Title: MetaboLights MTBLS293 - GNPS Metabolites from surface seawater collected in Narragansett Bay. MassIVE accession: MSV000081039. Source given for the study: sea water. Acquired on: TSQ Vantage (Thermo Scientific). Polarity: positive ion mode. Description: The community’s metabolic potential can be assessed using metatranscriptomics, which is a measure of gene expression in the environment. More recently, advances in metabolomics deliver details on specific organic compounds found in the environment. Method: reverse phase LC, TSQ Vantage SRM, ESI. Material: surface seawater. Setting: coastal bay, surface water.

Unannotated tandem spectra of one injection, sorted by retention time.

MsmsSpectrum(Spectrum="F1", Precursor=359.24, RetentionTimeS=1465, mz=np.array([233.167, 237.055, 251.164, 253.994, 265.296, 277.988, 291.204, 300.264, 314.204, 315.182, 316.910, 318.058, 319.192, 323.315, 331.156, 340.267, 341.182, 342.354]), intensity=np.array([9, 13, 19, 4, 8, 25, 12, 4, 15, 12, 23, 46, 7, 12, 4, 9, 100, 7]))

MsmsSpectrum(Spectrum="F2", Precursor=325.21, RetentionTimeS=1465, mz=np.array([212.207, 213.136, 237.186, 244.255, 256.803, 268.077, 269.166, 270.991, 289.119, 293.019, 307.219]), intensity=np.array([3, 3, 3, 1, 2, 21, 100, 1, 2, 1, 5]))

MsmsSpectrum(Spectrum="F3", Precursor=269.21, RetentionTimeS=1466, mz=np.array([107.084, 108.892, 123.108, 127.110, 148.964, 155.064, 157.094, 177.224, 187.025, 209.158, 211.886, 219.158, 223.093, 229.228, 233.282, 237.244, 251.041, 252.986]), intensity=np.array([22, 2, 2, 2, 1, 59, 1, 2, 2, 3, 1, 7, 3, 2, 3, 1, 100, 1]))

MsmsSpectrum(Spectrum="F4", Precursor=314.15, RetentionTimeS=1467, mz=np.array([91.080, 92.024, 149.045, 149.997, 167.822, 179.044, 204.931, 205.895, 232.275, 239.787, 250.010, 258.091, 272.271, 273.150, 285.081, 296.062, 297.348, 299.259]), intensity=np.array([5, 5, 26, 19, 16, 5, 52, 100, 5, 17, 3, 8, 7, 4, 4, 40, 5, 3]))

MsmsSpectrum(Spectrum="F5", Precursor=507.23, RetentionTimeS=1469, mz=np.array([195.102, 284.098, 308.976, 310.139, 311.186, 347.112, 363.092, 381.344, 409.297, 447.504, 448.833, 449.531, 462.145, 472.147, 475.343, 476.396, 484.136, 489.038]), intensity=np.array([42, 69, 16, 22, 100, 27, 16, 17, 22, 17, 14, 15, 83, 15, 14, 13, 75, 63]))

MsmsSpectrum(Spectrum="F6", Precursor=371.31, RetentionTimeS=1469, mz=np.array([111.010, 119.049, 128.890, 146.919, 203.827, 230.245, 240.820, 258.960, 271.257, 329.186, 330.340, 332.173, 341.081, 352.387, 353.094, 354.234, 355.254, 362.280]), intensity=np.array([8, 9, 86, 57, 7, 6, 16, 100, 8, 11, 20, 8, 7, 13, 51, 8, 7, 5]))

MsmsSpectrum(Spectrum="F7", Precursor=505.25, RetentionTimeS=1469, mz=np.array([176.883, 194.953, 311.288, 318.842, 339.363, 385.191, 431.319, 434.269, 445.138, 446.736, 454.995, 469.270, 486.292, 486.805, 487.426, 488.382, 496.163, 496.761]), intensity=np.array([5, 100, 10, 13, 12, 22, 8, 10, 9, 5, 5, 11, 15, 7, 23, 7, 21, 9]))

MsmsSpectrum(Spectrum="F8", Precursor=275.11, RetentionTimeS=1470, mz=np.array([91.101, 104.850, 168.036, 169.017, 183.159, 191.099, 197.122, 204.221, 207.138, 214.994, 216.999, 219.179, 229.089, 230.127, 246.119, 247.041, 257.185, 260.214]), intensity=np.array([15, 24, 11, 29, 7, 20, 37, 10, 13, 6, 28, 40, 100, 13, 19, 53, 80, 55]))

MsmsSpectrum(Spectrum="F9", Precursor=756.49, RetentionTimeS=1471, mz=np.array([437.242, 450.691, 454.171, 511.084, 512.389, 585.388, 589.910, 593.553, 636.321, 660.110, 677.917, 695.791, 700.691, 738.411, 739.121]), intensity=np.array([33, 15, 37, 100, 42, 26, 18, 9, 22, 27, 3, 8, 15, 39, 11]))

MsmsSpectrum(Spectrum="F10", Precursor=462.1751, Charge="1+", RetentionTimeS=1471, mz=np.array([199.234, 215.056, 284.070, 311.131, 326.062, 329.073, 334.369, 335.387, 337.164, 379.157, 380.227, 383.093, 400.007, 416.670, 432.511, 443.116, 444.349, 445.198]), intensity=np.array([6, 5, 77, 100, 6, 4, 5, 9, 13, 7, 5, 6, 5, 6, 5, 11, 10, 18]))

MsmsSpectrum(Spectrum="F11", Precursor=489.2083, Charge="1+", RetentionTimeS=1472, mz=np.array([153.029, 155.101, 225.053, 226.120, 250.987, 254.995, 294.905, 327.148, 361.178, 383.684, 395.130, 396.224, 406.404, 417.212, 420.668, 451.217, 470.122, 471.205]), intensity=np.array([3, 6, 100, 17, 1, 3, 1, 1, 1, 1, 80, 14, 2, 4, 4, 1, 4, 8]))

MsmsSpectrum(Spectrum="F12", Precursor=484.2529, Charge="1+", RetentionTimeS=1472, mz=np.array([224.993, 306.179, 395.102, 466.833]), intensity=np.array([10, 3, 100, 56]))

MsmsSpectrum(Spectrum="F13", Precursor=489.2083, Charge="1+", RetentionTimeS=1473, mz=np.array([153.035, 156.029, 225.025, 226.130, 252.013, 375.243, 395.017, 396.293, 408.076, 416.222, 417.300, 418.298, 449.310, 454.013, 460.403, 471.388, 472.692, 486.294]), intensity=np.array([5, 11, 100, 54, 5, 5, 52, 51, 13, 5, 5, 11, 7, 9, 5, 6, 15, 5]))

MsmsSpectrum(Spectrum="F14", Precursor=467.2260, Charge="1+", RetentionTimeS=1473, mz=np.array([225.053, 265.290, 279.128, 300.227, 318.996, 319.947, 341.069, 368.217, 383.387, 395.076, 396.224, 406.385, 407.446, 421.184, 436.417, 448.275, 448.791, 449.360]), intensity=np.array([12, 6, 12, 10, 5, 8, 9, 5, 9, 100, 6, 6, 15, 20, 5, 8, 11, 21]))

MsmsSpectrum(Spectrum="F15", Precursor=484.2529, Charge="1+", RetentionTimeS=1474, mz=np.array([225.090, 226.155, 274.944, 306.213, 379.197, 395.219, 396.208, 426.870, 466.996, 467.951]), intensity=np.array([4, 4, 1, 1, 1, 28, 100, 1, 11, 57]))

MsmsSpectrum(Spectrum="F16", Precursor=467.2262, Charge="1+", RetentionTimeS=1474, mz=np.array([195.220, 225.185, 290.107, 293.331, 305.085, 305.979, 362.289, 375.370, 395.253, 396.234, 406.916, 423.171, 431.174, 436.353, 439.380, 449.394, 450.439, 451.362]), intensity=np.array([15, 11, 16, 15, 11, 10, 19, 9, 10, 73, 23, 11, 12, 20, 13, 14, 100, 29]))

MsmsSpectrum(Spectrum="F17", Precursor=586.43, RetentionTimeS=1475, mz=np.array([232.792, 246.903, 332.862, 387.367, 409.099, 414.365, 443.234, 451.386, 539.631, 541.383, 549.982, 558.305, 562.261, 567.151, 568.375, 568.902, 569.437, 571.996]), intensity=np.array([10, 13, 14, 100, 17, 11, 22, 20, 22, 24, 21, 11, 40, 18, 15, 24, 73, 29]))

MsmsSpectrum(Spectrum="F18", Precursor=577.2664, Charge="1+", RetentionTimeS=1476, mz=np.array([174.857, 241.203, 259.231, 291.012, 333.232, 351.173, 393.168, 408.246, 423.143, 425.309, 494.196, 496.206, 503.122, 517.369, 523.146, 540.728, 547.576, 559.154]), intensity=np.array([1, 14, 19, 1, 5, 39, 1, 2, 1, 2, 4, 2, 1, 2, 5, 6, 2, 100]))

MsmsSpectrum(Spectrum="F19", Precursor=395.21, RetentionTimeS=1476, mz=np.array([153.138, 154.994, 225.133, 247.162, 254.959, 257.249, 259.889, 283.094, 289.093, 291.014, 306.261, 349.095, 350.828, 353.228, 353.920, 359.053, 377.288, 379.298]), intensity=np.array([4, 19, 100, 4, 8, 3, 2, 2, 2, 3, 3, 2, 4, 5, 2, 5, 12, 5]))

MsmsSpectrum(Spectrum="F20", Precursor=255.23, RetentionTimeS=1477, mz=np.array([87.870, 108.958, 123.123, 130.074, 137.102, 148.907, 155.138, 167.015, 195.131, 196.975, 199.230, 213.047, 214.068, 219.179, 227.124, 234.059, 237.096, 241.051]), intensity=np.array([100, 10, 12, 7, 9, 6, 5, 6, 10, 7, 11, 12, 7, 26, 8, 20, 49, 9]))

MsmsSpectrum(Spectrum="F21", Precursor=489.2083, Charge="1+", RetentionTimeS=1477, mz=np.array([226.085, 313.336, 320.974, 343.395, 347.067, 386.432, 395.276, 396.435, 397.208, 408.478, 409.988, 412.139, 419.226, 422.927, 447.184, 459.914, 473.449, 474.332]), intensity=np.array([29, 66, 26, 54, 21, 24, 70, 26, 100, 23, 47, 28, 50, 29, 34, 38, 34, 37]))

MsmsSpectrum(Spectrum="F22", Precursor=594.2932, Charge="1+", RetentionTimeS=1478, mz=np.array([241.284, 301.369, 331.323, 333.121, 351.146, 431.496, 441.217, 447.468, 509.221, 511.316, 512.403, 530.463, 533.462, 534.483, 558.461, 559.106, 575.640, 577.233]), intensity=np.array([11, 4, 3, 6, 16, 4, 4, 3, 6, 3, 5, 3, 7, 6, 3, 100, 6, 26]))

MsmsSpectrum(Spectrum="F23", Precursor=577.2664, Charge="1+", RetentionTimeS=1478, mz=np.array([175.028, 241.169, 242.283, 259.183, 260.287, 333.214, 351.146, 352.237, 405.230, 411.354, 467.082, 484.470, 496.299, 517.364, 540.864, 559.297, 560.222, 568.847]), intensity=np.array([3, 5, 5, 16, 9, 3, 24, 22, 6, 4, 3, 3, 5, 3, 4, 82, 100, 5]))

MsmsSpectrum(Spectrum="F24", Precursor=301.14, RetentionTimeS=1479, mz=np.array([165.899, 173.205, 175.198, 187.148, 190.984, 199.160, 228.956, 231.150, 241.218, 245.122, 255.143, 259.224, 264.994, 269.007, 282.007, 283.290, 284.081, 285.248]), intensity=np.array([75, 16, 16, 9, 16, 11, 11, 19, 9, 69, 48, 21, 26, 9, 10, 100, 14, 9]))

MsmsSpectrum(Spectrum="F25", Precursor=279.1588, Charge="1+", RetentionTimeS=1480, mz=np.array([148.893, 150.049, 198.165, 200.910, 202.242, 204.984, 205.904, 223.986, 238.975, 248.141, 262.266, 263.236]), intensity=np.array([24, 20, 1, 2, 3, 37, 100, 1, 1, 1, 2, 2]))

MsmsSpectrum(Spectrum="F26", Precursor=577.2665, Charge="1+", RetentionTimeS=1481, mz=np.array([241.097, 277.208, 301.133, 333.375, 351.285, 352.333, 353.237, 404.130, 431.269, 450.389, 496.505, 497.409, 505.314, 517.000, 557.501, 560.263, 561.179, 569.648]), intensity=np.array([5, 2, 100, 2, 5, 2, 3, 3, 2, 2, 4, 2, 2, 2, 6, 11, 31, 2]))

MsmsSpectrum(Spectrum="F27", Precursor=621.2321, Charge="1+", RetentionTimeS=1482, mz=np.array([271.067, 329.103, 333.053, 344.927, 362.899, 371.326, 375.106, 417.156, 473.244, 503.200, 512.905, 562.441, 565.290, 574.447, 585.172, 602.611, 603.292, 603.798]), intensity=np.array([100, 10, 10, 23, 13, 14, 12, 15, 15, 12, 10, 9, 13, 13, 25, 33, 19, 9]))

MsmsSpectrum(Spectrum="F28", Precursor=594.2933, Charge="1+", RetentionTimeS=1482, mz=np.array([217.075, 294.941, 352.328, 415.257, 469.046, 496.115, 500.954, 509.305, 512.328, 513.464, 527.286, 535.299, 541.655, 549.276, 560.048, 561.296, 577.195, 578.199]), intensity=np.array([9, 14, 36, 9, 48, 9, 9, 25, 28, 24, 7, 13, 8, 8, 100, 11, 14, 43]))

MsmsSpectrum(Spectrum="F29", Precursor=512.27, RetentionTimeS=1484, mz=np.array([191.095, 236.000, 326.800, 345.215, 352.264, 353.969, 365.241, 384.220, 398.395, 428.862, 430.171, 467.318, 470.799, 476.033, 477.396, 493.084, 494.315, 495.308]), intensity=np.array([14, 17, 44, 18, 26, 20, 16, 18, 22, 14, 18, 30, 54, 28, 37, 15, 56, 100]))

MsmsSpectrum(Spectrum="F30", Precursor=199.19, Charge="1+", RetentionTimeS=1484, mz=np.array([68.884, 82.960, 83.997, 85.113, 93.946, 95.943, 110.149, 111.021, 115.123, 121.083, 122.121, 128.921, 142.891, 152.907, 171.019, 178.863, 181.071, 199.193]), intensity=np.array([6, 8, 9, 4, 5, 4, 4, 5, 6, 4, 8, 4, 4, 10, 12, 8, 31, 100]))

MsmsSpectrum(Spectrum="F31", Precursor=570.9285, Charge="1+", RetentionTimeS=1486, mz=np.array([184.086, 265.094, 291.327, 305.081, 316.864, 317.959, 318.893, 341.144, 346.211, 386.668, 455.345, 460.364, 487.080, 526.000, 528.160, 536.796, 554.217, 555.255]), intensity=np.array([4, 3, 3, 3, 33, 10, 100, 2, 3, 6, 3, 3, 3, 3, 2, 3, 15, 7]))

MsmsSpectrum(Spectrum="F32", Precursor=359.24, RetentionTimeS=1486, mz=np.array([146.979, 222.010, 224.130, 225.214, 245.102, 251.273, 267.056, 278.172, 313.241, 315.854, 316.827, 317.387, 317.939, 318.996, 341.120, 341.758, 342.419, 343.329]), intensity=np.array([8, 7, 8, 15, 6, 10, 18, 14, 11, 14, 23, 7, 60, 7, 100, 30, 21, 7]))

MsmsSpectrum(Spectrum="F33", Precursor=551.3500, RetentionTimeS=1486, mz=np.array([239.231, 244.843, 280.180, 287.249, 294.873, 379.396, 425.259, 426.175, 463.310, 465.256, 479.444, 490.538, 491.279, 493.076, 530.618, 532.471, 533.165, 551.358]), intensity=np.array([4, 4, 4, 11, 4, 7, 14, 5, 4, 44, 5, 7, 33, 6, 8, 6, 15, 100]))

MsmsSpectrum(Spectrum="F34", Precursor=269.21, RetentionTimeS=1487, mz=np.array([80.946, 94.917, 106.985, 120.995, 137.030, 155.069, 169.051, 179.166, 185.237, 205.069, 209.082, 213.019, 219.053, 225.239, 227.104, 233.054, 241.301, 251.046]), intensity=np.array([3, 3, 24, 1, 2, 56, 1, 1, 2, 1, 6, 5, 3, 1, 2, 3, 1, 100]))

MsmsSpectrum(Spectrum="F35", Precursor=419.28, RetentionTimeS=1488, mz=np.array([241.163, 264.910, 283.187, 293.015, 335.166, 337.174, 347.316, 354.173, 356.311, 359.165, 373.260, 376.401, 378.134, 383.404, 387.173, 400.668, 401.249, 401.965]), intensity=np.array([5, 4, 3, 100, 3, 6, 4, 6, 4, 6, 6, 4, 5, 6, 4, 9, 15, 10]))

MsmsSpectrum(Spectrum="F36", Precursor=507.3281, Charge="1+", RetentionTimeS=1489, mz=np.array([154.865, 199.121, 243.122, 260.247, 381.300, 382.275, 386.687, 415.349, 421.315, 422.420, 435.272, 447.512, 449.370, 461.162, 477.489, 488.705, 489.258, 490.412]), intensity=np.array([8, 12, 13, 6, 100, 27, 6, 7, 95, 6, 10, 8, 10, 5, 5, 11, 27, 6]))

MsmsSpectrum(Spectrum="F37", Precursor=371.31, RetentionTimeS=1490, mz=np.array([128.979, 146.978, 220.021, 221.256, 227.119, 228.154, 240.787, 248.907, 259.065, 288.333, 290.118, 311.385, 329.683, 343.400, 353.300, 353.966, 356.232, 357.327]), intensity=np.array([36, 48, 5, 4, 15, 10, 10, 5, 100, 5, 5, 6, 4, 5, 14, 11, 6, 5]))

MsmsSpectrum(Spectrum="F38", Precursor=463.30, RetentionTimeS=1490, mz=np.array([199.045, 205.216, 215.149, 243.256, 256.953, 285.088, 312.319, 337.189, 338.083, 377.192, 378.251, 380.387, 403.460, 405.447, 417.211, 444.404, 444.915, 446.172]), intensity=np.array([39, 5, 47, 5, 3, 5, 7, 100, 22, 23, 14, 4, 4, 5, 7, 3, 14, 4]))

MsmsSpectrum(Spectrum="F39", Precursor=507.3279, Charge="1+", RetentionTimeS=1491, mz=np.array([155.153, 199.225, 243.079, 244.302, 277.247, 286.953, 382.292, 408.725, 421.382, 422.306, 426.802, 428.526, 445.335, 462.072, 473.187, 480.322, 490.336, 491.117]), intensity=np.array([15, 13, 41, 25, 16, 41, 89, 17, 25, 100, 11, 15, 25, 12, 19, 12, 23, 27]))

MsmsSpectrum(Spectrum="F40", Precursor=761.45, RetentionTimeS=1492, mz=np.array([324.887, 351.054, 441.029, 505.057, 535.532, 551.423, 571.212, 583.199, 595.833, 600.191, 609.443, 628.067, 653.609, 663.686, 723.327, 743.527]), intensity=np.array([15, 5, 5, 18, 100, 55, 6, 13, 2, 5, 6, 12, 5, 10, 11, 7]))

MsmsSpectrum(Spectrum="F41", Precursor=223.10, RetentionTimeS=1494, mz=np.array([105.981, 112.909, 123.953, 138.124, 139.017, 147.167, 166.137, 167.074, 173.153, 176.997, 181.043, 194.077, 195.152, 201.887, 205.217, 206.143, 207.091, 208.062]), intensity=np.array([2, 3, 2, 2, 3, 2, 2, 3, 2, 100, 5, 2, 3, 4, 6, 3, 5, 10]))

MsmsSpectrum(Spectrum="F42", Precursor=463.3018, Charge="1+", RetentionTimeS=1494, mz=np.array([155.943, 170.071, 199.004, 199.896, 215.153, 243.116, 286.182, 295.221, 337.099, 338.081, 339.114, 376.782, 377.334, 378.271, 383.348, 391.265, 445.371, 446.414]), intensity=np.array([3, 3, 11, 3, 10, 8, 2, 2, 100, 25, 4, 4, 25, 13, 3, 3, 3, 3]))

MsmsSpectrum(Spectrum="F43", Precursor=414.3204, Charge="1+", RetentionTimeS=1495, mz=np.array([289.154, 333.174, 355.329, 357.127, 372.327, 396.051, 397.119]), intensity=np.array([1, 1, 1, 1, 2, 4, 100]))

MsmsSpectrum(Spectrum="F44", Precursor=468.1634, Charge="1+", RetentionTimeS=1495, mz=np.array([225.769, 276.833, 301.337, 306.144, 307.094, 308.228, 325.315, 355.972, 357.346, 386.300, 407.344, 409.209, 410.230, 426.913, 432.884, 449.273, 450.225, 451.139]), intensity=np.array([4, 4, 10, 16, 31, 9, 4, 100, 17, 8, 10, 5, 5, 11, 7, 23, 17, 15]))

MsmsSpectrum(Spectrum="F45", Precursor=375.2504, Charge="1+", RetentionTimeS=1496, mz=np.array([119.027, 164.010, 213.033, 221.138, 222.165, 249.123, 250.055, 251.789, 261.153, 268.114, 293.142, 305.164, 311.183, 330.292, 343.165, 348.259, 356.337, 357.246]), intensity=np.array([12, 8, 39, 11, 7, 100, 15, 23, 7, 7, 13, 10, 16, 9, 9, 7, 20, 21]))

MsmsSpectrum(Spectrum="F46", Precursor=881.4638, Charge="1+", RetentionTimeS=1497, mz=np.array([349.184, 365.323, 395.827, 511.380, 521.406, 539.259, 570.378, 735.653, 771.615, 801.414, 819.673, 821.360, 823.470, 837.509, 853.327, 862.987, 863.568, 881.472]), intensity=np.array([1, 1, 1, 1, 1, 8, 1, 3, 1, 1, 1, 1, 1, 17, 1, 1, 2, 100]))

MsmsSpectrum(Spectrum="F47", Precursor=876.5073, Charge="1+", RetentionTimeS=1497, mz=np.array([405.206, 505.124, 509.116, 617.227, 624.995, 632.868, 637.225, 691.497, 751.128, 805.253, 813.559, 816.615, 818.035, 823.327, 841.453, 858.289]), intensity=np.array([7, 4, 3, 4, 23, 4, 4, 12, 6, 100, 18, 7, 4, 84, 69, 22]))

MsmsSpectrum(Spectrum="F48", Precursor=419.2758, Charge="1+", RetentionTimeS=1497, mz=np.array([155.102, 171.012, 187.045, 199.044, 199.954, 272.170, 293.126, 294.101, 295.260, 333.242, 334.074, 351.747, 361.202, 363.289, 375.279, 401.401, 402.094, 403.180]), intensity=np.array([7, 3, 2, 4, 2, 2, 100, 37, 5, 15, 4, 2, 2, 3, 2, 2, 2, 3]))

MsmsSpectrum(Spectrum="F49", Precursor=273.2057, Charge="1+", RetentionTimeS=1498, mz=np.array([185.117, 198.976, 217.044, 227.029, 227.932, 241.078, 255.219, 259.012]), intensity=np.array([6, 50, 12, 1, 5, 100, 2, 11]))

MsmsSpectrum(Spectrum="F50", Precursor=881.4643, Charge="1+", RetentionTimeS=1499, mz=np.array([539.280, 540.324, 583.602, 693.472, 737.257, 781.193, 781.741, 788.220, 819.244, 819.768, 837.429, 838.523, 839.645, 846.478, 853.454, 854.512, 863.584, 864.592]), intensity=np.array([14, 19, 6, 6, 6, 7, 7, 6, 6, 13, 100, 63, 5, 12, 6, 6, 20, 16]))

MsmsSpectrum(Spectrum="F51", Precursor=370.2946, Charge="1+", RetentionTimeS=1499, mz=np.array([227.045, 252.990, 258.834, 297.207, 315.023, 326.979, 328.276, 329.147, 352.150, 352.886]), intensity=np.array([100, 1, 1, 1, 1, 4, 12, 2, 3, 62]))

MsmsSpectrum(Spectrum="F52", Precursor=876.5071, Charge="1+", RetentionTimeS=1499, mz=np.array([464.321, 696.296, 741.155, 770.501, 806.331, 824.419, 833.283, 839.826, 842.410]), intensity=np.array([11, 7, 17, 17, 9, 100, 5, 9, 84]))

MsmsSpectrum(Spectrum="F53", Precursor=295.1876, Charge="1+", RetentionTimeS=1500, mz=np.array([145.087, 149.033, 175.060, 185.168, 200.950, 212.221, 217.087, 227.014, 238.737, 245.201, 251.187, 253.061, 254.023, 255.166, 258.256, 266.142, 268.300, 277.288]), intensity=np.array([9, 9, 13, 9, 25, 13, 83, 51, 12, 31, 10, 10, 39, 10, 9, 13, 12, 100]))

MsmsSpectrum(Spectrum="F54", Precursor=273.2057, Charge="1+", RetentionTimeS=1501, mz=np.array([167.211, 167.939, 185.166, 186.191, 196.061, 199.025, 200.033, 217.848, 228.001, 229.141, 229.967, 240.900, 242.099, 256.177, 257.166, 260.135]), intensity=np.array([1, 49, 2, 1, 3, 12, 49, 9, 2, 6, 2, 3, 100, 7, 2, 18]))

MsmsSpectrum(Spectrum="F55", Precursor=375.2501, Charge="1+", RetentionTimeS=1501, mz=np.array([214.157, 227.985, 236.271, 248.105, 249.101, 250.070, 260.159, 264.306, 266.140, 289.313, 290.002, 291.048, 293.300, 299.197, 316.002, 318.260, 357.392, 358.094]), intensity=np.array([2, 1, 2, 6, 100, 9, 5, 5, 2, 2, 3, 4, 2, 1, 2, 3, 2, 5]))

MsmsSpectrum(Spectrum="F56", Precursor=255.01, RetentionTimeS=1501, mz=np.array([87.882, 99.984, 109.054, 129.983, 158.821, 170.882, 172.134, 173.120, 185.222, 199.228, 211.183, 213.041, 213.800, 219.153, 221.062, 226.208, 237.104, 237.971]), intensity=np.array([100, 5, 12, 10, 6, 9, 9, 13, 6, 6, 8, 11, 9, 6, 8, 10, 57, 9]))

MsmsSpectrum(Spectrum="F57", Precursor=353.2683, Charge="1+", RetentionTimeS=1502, mz=np.array([200.145, 227.146, 231.086, 255.092, 270.298, 279.258, 280.332, 281.156, 285.248, 296.350, 298.241, 311.240, 316.930, 325.297, 326.143, 335.168, 335.979, 338.056]), intensity=np.array([14, 100, 10, 8, 35, 17, 10, 11, 16, 28, 11, 16, 8, 40, 10, 70, 11, 11]))

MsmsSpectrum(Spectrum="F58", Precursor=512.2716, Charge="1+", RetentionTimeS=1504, mz=np.array([178.168, 264.061, 305.932, 307.971, 333.917, 344.884, 346.149, 350.310, 366.279, 372.007, 380.964, 395.701, 412.010, 430.481, 434.233, 455.004, 493.353, 495.192]), intensity=np.array([12, 16, 16, 13, 18, 15, 10, 17, 33, 11, 17, 11, 10, 28, 12, 19, 18, 100]))

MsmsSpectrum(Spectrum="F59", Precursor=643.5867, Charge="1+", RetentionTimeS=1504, mz=np.array([331.118, 441.681, 449.037, 515.498, 531.742, 533.369, 537.322, 560.616, 567.322, 579.848, 596.424, 598.155, 601.592, 606.570, 608.150, 611.068, 625.197, 625.937]), intensity=np.array([11, 18, 12, 9, 11, 10, 15, 14, 22, 19, 16, 12, 15, 31, 23, 9, 100, 48]))

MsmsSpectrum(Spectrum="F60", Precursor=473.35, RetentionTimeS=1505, mz=np.array([253.091, 290.968, 295.262, 296.147, 307.321, 311.040, 412.111, 413.249, 415.230, 416.945, 429.822, 431.272, 438.125, 441.123, 449.998, 455.275, 455.869, 456.678]), intensity=np.array([4, 4, 8, 4, 4, 28, 5, 100, 6, 5, 5, 92, 5, 10, 9, 19, 10, 6]))
